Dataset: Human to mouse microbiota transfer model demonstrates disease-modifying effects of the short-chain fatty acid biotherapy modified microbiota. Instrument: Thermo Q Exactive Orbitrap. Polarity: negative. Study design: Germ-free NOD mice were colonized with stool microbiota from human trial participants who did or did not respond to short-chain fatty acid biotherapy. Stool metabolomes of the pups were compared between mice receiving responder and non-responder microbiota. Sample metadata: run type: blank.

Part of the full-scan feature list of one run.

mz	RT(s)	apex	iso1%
548.7391	938	1.4e5	-
648.6914	938	7.1e4	-
384.8145	938	6.0e4	-
362.8231	938	5.4e4	-
427.7995	938	4.4e4	-
506.7497	938	4.2e4	-
588.7268	938	3.7e4	-
495.7567	938	3.7e4	-
550.7362	938	3.5e4	-
650.6868	938	3.3e4	-
328.8500	938	4.2e4	-
587.7194	938	3.9e4	-
510.7863	938	3.8e4	-
604.7010	938	3.5e4	-
382.8179	939	1.6e5	-
464.7631	939	1.6e5	-
437.7940	939	4.3e4	-
520.7283	939	3.9e4	-
529.7582	939	3.2e4	-
626.7146	940	4.8e4	-
537.7447	940	3.8e4	-
598.7077	940	3.7e4	-
197.0456	940	3.4e4	-
670.6769	941	5.7e4	-
626.7214	941	5.4e4	-
453.7680	941	3.6e4	-
470.7564	941	3.2e4	-
460.7749	942	3.7e4	-
588.7654	942	3.3e4	-
434.7864	943	5.5e4	-
482.7642	944	1.2e5	-
116.9508	944	1.0e5	-
526.7586	944	6.3e4	-
202.0834	944	4.9e4	-
445.7806	944	4.6e4	-
462.7712	944	3.4e4	-
164.9394	945	3.8e4	-
786.6047	945	3.8e4	-
537.7497	945	3.4e4	-
564.7133	946	1.2e5	-
443.7742	947	3.4e4	-
566.7120	948	5.4e4	-
666.6646	948	3.8e4	-
492.7496	948	3.6e4	-
466.7612	949	4.9e4	-
553.7207	949	3.6e4	-
406.8240	949	3.6e4	-
770.6328	950	3.8e4	-
187.0976	950	3.6e4	-
404.8263	952	1.1e5	-
147.0299	952	6.5e4	-
586.7010	952	6.1e4	-
450.7606	952	4.3e4	-
503.7435	952	4.0e4	-
840.5383	952	4.0e4	-
808.5888	952	3.6e4	-
561.7075	953	3.8e4	-
543.7325	954	4.7e4	-
824.5632	954	4.1e4	-
501.7416	954	3.7e4	-
686.6505	955	7.1e4	-
481.7669	955	5.4e4	-
164.0089	955	4.4e4	-
544.7300	955	3.4e4	-
492.7552	956	4.1e4	-
116.9508	957	1.4e5	-
162.9406	957	4.4e4	-
148.0349	957	4.3e4	-
443.7730	957	3.4e4	-
178.9510	957	3.3e4	-
207.9986	958	8.1e4	-
504.7821	958	7.4e4	-
160.9268	958	5.7e4	-
724.6117	958	3.7e4	-
116.9713	959	9.3e4	-
160.9632	959	6.9e4	-
664.6672	959	6.5e4	-
602.6759	959	6.4e4	-
104.0353	959	5.1e4	-
461.7548	959	4.3e4	-
98.9488	959	3.4e4	-
116.9455	960	8.9e4	-
304.8703	961	1.2e5	-
542.7325	961	9.7e4	-
802.5820	961	4.6e4	-
536.7011	961	3.5e4	-
758.6189	962	3.6e4	-
159.9655	962	3.3e4	-
580.6882	963	1.2e5	-
176.9099	963	3.3e4	-
261.1374	964	6.1e4	-
491.2294	964	3.8e4	-
198.8972	964	3.5e4	-
500.7390	965	6.0e4	-
439.7744	965	4.0e4	-
718.6008	966	8.0e4	-
598.7292	966	4.2e4	-
201.9455	966	3.3e4	-
552.2271	967	7.4e4	-
386.0347	967	7.1e4	-
